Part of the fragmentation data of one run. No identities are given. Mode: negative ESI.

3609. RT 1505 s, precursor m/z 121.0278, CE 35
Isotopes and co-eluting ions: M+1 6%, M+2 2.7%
- 54.488: 5
- 61.687: 6
- 75.460: 7
- 93.033: 18
- 94.991: 19
- 114.816: 6
- 121.028: 100

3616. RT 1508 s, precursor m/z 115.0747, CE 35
- 59.012: 4
- 68.994: 10
- 71.012: 100
- 71.049: 18
- 106.065: 5
- 115.075: 74

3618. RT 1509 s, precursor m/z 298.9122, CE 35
- 165.810: 4
- 214.913: 15
- 232.924: 11
- 259.105: 4
- 280.902: 100
- 298.912: 18

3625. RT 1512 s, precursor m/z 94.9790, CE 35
- 76.968: 100
- 94.979: 54

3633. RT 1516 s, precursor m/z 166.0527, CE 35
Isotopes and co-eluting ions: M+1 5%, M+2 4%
- 68.994: 7
- 79.956: 36
- 80.964: 3
- 122.966: 1
- 166.053: 100

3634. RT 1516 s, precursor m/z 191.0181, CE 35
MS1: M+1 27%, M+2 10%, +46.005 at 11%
- 62.964: 11
- 85.028: 36
- 87.007: 73
- 99.137: 16
- 111.007: 100
- 112.010: 14
- 166.052: 21

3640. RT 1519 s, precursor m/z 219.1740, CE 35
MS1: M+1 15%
- 219.081: 1
- 219.114: 1
- 219.174: 100
- 219.255: 1

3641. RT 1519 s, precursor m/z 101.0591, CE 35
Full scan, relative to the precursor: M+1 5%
- 56.994: 83
- 60.992: 45
- 73.028: 3
- 99.041: 4
- 101.059: 100

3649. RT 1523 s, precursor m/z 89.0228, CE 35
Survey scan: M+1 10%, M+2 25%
- 50.916: 2
- 59.012: 3
- 60.991: 2
- 64.030: 2
- 64.066: 2
- 71.012: 3
- 73.010: 5
- 89.023: 100

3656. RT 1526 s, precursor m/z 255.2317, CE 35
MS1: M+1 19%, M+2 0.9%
- 166.053: 1
- 255.232: 100

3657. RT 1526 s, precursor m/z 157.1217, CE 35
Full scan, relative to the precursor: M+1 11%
- 63.985: 2
- 74.898: 2
- 75.909: 2
- 95.990: 2
- 113.059: 12
- 149.153: 2
- 157.122: 100

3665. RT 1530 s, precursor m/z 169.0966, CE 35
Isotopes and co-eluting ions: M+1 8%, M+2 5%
- 66.033: 2
- 71.012: 6
- 81.951: 2
- 125.095: 7
- 125.104: 2
- 142.122: 3
- 162.981: 2
- 169.096: 100

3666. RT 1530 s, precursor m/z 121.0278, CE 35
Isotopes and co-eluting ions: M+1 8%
- 79.955: 7
- 93.033: 17
- 94.991: 12
- 121.028: 100

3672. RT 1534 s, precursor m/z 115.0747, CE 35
- 68.994: 8
- 69.033: 5
- 71.012: 100
- 71.049: 17
- 110.062: 5
- 115.075: 57

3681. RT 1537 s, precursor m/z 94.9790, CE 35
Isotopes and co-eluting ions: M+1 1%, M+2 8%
- 76.968: 100
- 94.979: 54

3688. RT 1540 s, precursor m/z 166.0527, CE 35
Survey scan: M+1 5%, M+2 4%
- 68.994: 6
- 79.956: 33
- 80.963: 3
- 166.053: 100

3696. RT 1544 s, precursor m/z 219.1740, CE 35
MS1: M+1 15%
- 219.091: 1
- 219.114: 1
- 219.174: 100
- 219.210: 1
- 219.246: 1
- 219.271: 1

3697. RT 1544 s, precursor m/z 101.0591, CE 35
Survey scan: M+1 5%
- 56.994: 81
- 60.992: 51
- 99.041: 3
- 101.059: 100

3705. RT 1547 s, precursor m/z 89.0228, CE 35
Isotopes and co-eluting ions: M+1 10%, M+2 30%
- 50.006: 2
- 59.012: 5
- 63.918: 2
- 71.012: 3
- 73.010: 4
- 89.023: 100

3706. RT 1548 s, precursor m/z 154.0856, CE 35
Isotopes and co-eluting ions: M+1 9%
- 62.752: 5
- 72.349: 6
- 87.369: 5
- 91.241: 5
- 92.193: 5
- 104.146: 7
- 127.024: 8
- 154.086: 100

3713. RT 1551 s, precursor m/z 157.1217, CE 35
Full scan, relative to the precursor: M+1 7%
- 113.059: 11
- 113.095: 3
- 157.122: 100

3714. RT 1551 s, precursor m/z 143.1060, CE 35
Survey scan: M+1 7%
- 51.943: 4
- 74.090: 4
- 78.998: 9
- 83.049: 6
- 99.043: 23
- 143.106: 100

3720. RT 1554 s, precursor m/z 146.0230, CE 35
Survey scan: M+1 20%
- 56.078: 67
- 58.567: 68
- 91.243: 100
- 108.799: 71

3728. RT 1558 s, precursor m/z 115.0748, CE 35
- 55.955: 5
- 68.994: 13
- 71.012: 100
- 71.049: 19
- 74.023: 6
- 75.902: 6
- 80.990: 6
- 115.075: 70

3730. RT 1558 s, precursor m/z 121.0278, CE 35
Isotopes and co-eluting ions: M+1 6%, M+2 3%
- 67.020: 6
- 93.033: 26
- 94.991: 22
- 121.028: 100

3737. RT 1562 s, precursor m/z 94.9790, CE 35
- 76.968: 100
- 94.979: 63

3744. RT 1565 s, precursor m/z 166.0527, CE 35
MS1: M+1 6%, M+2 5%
- 68.994: 6
- 79.956: 35
- 80.964: 3
- 122.966: 1
- 166.053: 100

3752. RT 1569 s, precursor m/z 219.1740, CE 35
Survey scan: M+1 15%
- 219.095: 1
- 219.113: 1
- 219.174: 100
- 219.210: 1
- 219.266: 1

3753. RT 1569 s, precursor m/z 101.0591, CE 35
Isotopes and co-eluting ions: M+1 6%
- 56.994: 87
- 60.992: 46
- 61.987: 3
- 73.028: 4
- 99.041: 5
- 101.059: 100

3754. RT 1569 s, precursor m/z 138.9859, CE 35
- 62.438: 48
- 69.221: 51
- 70.695: 52
- 73.028: 100
- 77.240: 56
- 84.180: 61
- 113.933: 63

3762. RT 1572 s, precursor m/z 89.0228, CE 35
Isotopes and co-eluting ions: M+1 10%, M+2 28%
- 50.054: 2
- 59.012: 3
- 71.012: 4
- 73.010: 6
- 89.023: 100

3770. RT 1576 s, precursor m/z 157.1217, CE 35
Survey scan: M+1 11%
- 65.966: 2
- 113.059: 10
- 129.054: 3
- 157.122: 100

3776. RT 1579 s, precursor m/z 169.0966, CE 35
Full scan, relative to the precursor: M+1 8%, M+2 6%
- 62.922: 2
- 66.033: 2
- 71.012: 7
- 81.952: 3
- 125.095: 7
- 141.032: 2
- 152.107: 3
- 169.097: 100

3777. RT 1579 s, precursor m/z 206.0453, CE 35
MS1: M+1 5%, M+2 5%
- 79.955: 7
- 166.053: 100

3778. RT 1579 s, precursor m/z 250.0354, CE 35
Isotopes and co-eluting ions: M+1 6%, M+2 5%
- 166.053: 100

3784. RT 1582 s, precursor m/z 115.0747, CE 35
- 59.012: 7
- 68.994: 13
- 71.012: 100
- 71.049: 18
- 97.029: 6
- 115.075: 76

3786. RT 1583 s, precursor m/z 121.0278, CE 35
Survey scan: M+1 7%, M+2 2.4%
- 77.094: 5
- 88.938: 5
- 93.033: 27
- 94.028: 7
- 94.991: 12
- 121.028: 100

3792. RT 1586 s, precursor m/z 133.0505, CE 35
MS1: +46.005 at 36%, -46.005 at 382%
- 80.963: 19
- 133.051: 100

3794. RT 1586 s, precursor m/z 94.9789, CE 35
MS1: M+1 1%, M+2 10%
- 76.968: 100
- 94.979: 63

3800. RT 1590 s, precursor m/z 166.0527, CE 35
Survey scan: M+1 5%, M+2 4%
- 68.994: 5
- 79.956: 36
- 80.964: 3
- 122.966: 1
- 166.053: 100

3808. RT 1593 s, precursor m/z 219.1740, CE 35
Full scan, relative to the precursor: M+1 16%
- 219.078: 1
- 219.114: 1
- 219.130: 1
- 219.174: 100
- 219.258: 1

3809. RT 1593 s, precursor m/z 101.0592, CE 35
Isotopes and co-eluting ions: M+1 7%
- 56.994: 82
- 60.992: 53
- 61.987: 3
- 73.028: 3
- 99.041: 5
- 101.059: 100

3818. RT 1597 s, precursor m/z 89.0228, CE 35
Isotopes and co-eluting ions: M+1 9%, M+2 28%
- 59.012: 4
- 71.012: 3
- 73.010: 5
- 89.023: 100

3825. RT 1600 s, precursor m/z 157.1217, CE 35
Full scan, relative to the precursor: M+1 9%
- 95.048: 3
- 113.059: 11
- 129.054: 2
- 157.122: 100

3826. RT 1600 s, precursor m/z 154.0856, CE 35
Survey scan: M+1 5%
- 85.003: 9
- 111.080: 7
- 127.024: 11
- 140.147: 7
- 154.086: 100

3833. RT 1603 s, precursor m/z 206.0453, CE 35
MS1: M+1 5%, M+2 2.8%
- 79.955: 7
- 166.053: 100

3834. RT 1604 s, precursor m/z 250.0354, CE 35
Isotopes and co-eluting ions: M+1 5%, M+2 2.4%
- 166.053: 100

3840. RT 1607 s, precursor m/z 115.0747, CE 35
- 68.994: 10
- 71.012: 100
- 71.048: 13
- 88.965: 4
- 115.075: 51

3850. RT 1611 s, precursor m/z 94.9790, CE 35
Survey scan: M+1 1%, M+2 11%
- 76.968: 100
- 94.979: 70

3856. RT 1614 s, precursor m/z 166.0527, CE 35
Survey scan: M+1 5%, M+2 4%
- 68.994: 6
- 79.956: 38
- 80.964: 3
- 122.966: 2
- 166.053: 100

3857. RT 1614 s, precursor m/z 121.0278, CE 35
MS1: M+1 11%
- 56.029: 5
- 90.109: 5
- 93.033: 24
- 94.991: 12
- 121.028: 100

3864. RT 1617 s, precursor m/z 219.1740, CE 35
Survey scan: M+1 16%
- 219.084: 1
- 219.116: 1
- 219.130: 1
- 219.174: 100
- 219.252: 1

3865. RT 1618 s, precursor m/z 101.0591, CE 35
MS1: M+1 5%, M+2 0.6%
- 56.994: 99
- 60.992: 52
- 61.987: 4
- 73.028: 3
- 99.041: 4
- 101.059: 100

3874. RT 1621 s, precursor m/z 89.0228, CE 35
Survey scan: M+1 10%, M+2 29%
- 59.013: 2
- 71.012: 3
- 73.010: 5
- 89.023: 100

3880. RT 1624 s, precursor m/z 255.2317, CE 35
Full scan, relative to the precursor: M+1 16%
- 166.052: 1
- 255.232: 100

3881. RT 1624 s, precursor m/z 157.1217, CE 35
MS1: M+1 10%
- 74.101: 2
- 91.100: 2
- 113.059: 10
- 129.054: 3
- 157.122: 100

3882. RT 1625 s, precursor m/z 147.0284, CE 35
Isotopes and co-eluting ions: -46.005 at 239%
- 61.017: 41
- 61.987: 46
- 87.007: 48
- 147.027: 100

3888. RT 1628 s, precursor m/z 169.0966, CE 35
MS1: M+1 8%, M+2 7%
- 71.012: 8
- 92.026: 2
- 125.095: 3
- 140.070: 3
- 142.122: 5
- 169.097: 100

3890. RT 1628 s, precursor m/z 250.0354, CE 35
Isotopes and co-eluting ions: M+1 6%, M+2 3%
- 166.053: 100

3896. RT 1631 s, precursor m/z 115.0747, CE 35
- 59.012: 5
- 68.994: 15
- 71.012: 100
- 71.049: 12
- 97.889: 5
- 115.075: 58

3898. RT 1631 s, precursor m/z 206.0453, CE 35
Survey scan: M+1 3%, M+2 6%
- 79.956: 7
- 166.053: 100

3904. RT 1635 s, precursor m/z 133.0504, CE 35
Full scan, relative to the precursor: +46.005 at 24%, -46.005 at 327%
- 61.987: 14
- 133.051: 100

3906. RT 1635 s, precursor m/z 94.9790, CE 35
- 76.968: 100
- 94.979: 70

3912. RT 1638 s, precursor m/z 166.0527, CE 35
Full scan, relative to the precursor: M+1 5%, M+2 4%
- 68.994: 6
- 79.956: 35
- 80.963: 3
- 122.966: 2
- 166.053: 100

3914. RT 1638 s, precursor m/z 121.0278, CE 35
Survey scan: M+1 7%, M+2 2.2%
- 60.946: 6
- 93.033: 29
- 94.991: 17
- 108.138: 6
- 121.028: 100

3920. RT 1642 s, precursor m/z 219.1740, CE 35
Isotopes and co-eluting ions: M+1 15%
- 219.090: 1
- 219.115: 1
- 219.174: 100
- 219.269: 1

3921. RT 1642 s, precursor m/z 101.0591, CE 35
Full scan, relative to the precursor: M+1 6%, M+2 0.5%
- 56.994: 100
- 60.992: 50
- 61.987: 3
- 101.059: 96

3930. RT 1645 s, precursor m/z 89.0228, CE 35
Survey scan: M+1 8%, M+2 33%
- 51.923: 3
- 59.012: 4
- 73.010: 7
- 89.023: 100

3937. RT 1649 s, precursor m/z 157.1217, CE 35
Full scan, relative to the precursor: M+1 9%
- 80.970: 2
- 113.059: 10
- 113.096: 3
- 157.122: 100

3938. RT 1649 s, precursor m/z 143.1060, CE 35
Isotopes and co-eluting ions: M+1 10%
- 50.898: 6
- 59.012: 5
- 78.998: 10
- 99.043: 14
- 99.080: 6
- 128.839: 5
- 143.106: 100

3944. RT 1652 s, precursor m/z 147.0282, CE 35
- 61.987: 64
- 83.088: 55
- 147.027: 100

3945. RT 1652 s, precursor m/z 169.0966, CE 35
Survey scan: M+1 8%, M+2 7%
- 56.900: 2
- 60.995: 2
- 68.013: 2
- 71.012: 8
- 125.095: 4
- 142.123: 3
- 142.164: 2
- 169.096: 100

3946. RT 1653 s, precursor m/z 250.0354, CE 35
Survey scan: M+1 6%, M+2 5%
- 166.053: 100

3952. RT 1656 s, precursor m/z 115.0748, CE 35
- 68.994: 9
- 69.083: 5
- 71.012: 100
- 71.049: 14
- 86.961: 5
- 104.954: 5
- 106.010: 5
- 115.075: 54

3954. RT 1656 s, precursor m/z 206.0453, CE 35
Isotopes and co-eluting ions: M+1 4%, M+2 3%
- 79.956: 5
- 166.053: 100

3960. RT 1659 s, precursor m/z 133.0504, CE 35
- 75.949: 11
- 133.050: 100

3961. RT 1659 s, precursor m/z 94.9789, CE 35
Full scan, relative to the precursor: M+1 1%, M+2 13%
- 76.968: 100
- 94.979: 74

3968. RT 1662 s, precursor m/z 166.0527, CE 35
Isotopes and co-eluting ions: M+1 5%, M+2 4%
- 68.994: 6
- 79.956: 34
- 80.963: 3
- 122.966: 2
- 166.053: 100

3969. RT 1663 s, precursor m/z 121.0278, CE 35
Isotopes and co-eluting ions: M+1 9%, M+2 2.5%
- 51.028: 5
- 93.033: 20
- 101.102: 5
- 121.028: 100

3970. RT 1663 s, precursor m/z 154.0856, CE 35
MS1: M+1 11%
- 50.478: 4
- 60.208: 6
- 69.971: 5
- 73.677: 6
- 154.086: 100

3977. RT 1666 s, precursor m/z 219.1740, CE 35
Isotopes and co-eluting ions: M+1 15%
- 219.086: 1
- 219.115: 1
- 219.174: 100
- 219.210: 1
- 219.217: 1
- 219.251: 1

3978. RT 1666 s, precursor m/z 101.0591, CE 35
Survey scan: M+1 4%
- 56.994: 92
- 60.992: 54
- 61.987: 4
- 99.041: 5
- 101.059: 100

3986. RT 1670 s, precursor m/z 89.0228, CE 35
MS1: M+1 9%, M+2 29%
- 71.012: 3
- 73.010: 5
- 87.007: 3
- 89.023: 100

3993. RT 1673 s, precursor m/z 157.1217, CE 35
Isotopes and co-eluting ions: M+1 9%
- 61.969: 2
- 72.894: 2
- 97.064: 2
- 113.059: 12
- 149.182: 2
- 157.122: 100

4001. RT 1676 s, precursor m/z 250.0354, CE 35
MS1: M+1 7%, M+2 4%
- 79.956: 4
- 166.053: 100

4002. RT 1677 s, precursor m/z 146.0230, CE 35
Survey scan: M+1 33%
- 59.943: 79
- 61.987: 100
- 87.007: 94
- 109.994: 83

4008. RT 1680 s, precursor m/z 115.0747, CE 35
- 53.974: 5
- 59.012: 7
- 68.994: 10
- 71.012: 100
- 71.049: 16
- 115.075: 50

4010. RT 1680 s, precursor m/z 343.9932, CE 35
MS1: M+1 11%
- 83.760: 34
- 91.243: 100
- 94.822: 36
- 115.622: 40
- 120.388: 37
- 134.991: 40
- 136.813: 37
- 169.097: 76

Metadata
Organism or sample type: Mus musculus
Instrument: Thermo Q Exactive Orbitrap
Preparation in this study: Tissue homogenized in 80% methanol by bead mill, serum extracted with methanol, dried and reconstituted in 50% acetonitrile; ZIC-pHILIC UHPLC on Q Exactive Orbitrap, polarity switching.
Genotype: Akita diabetic dam
Health: diabetic pregnancy (hyperglycemic)
Time: embryonic day 18
Material: maternal serum
Treatment: 13C-glucose infusion of dam for 3 hours
Dataset: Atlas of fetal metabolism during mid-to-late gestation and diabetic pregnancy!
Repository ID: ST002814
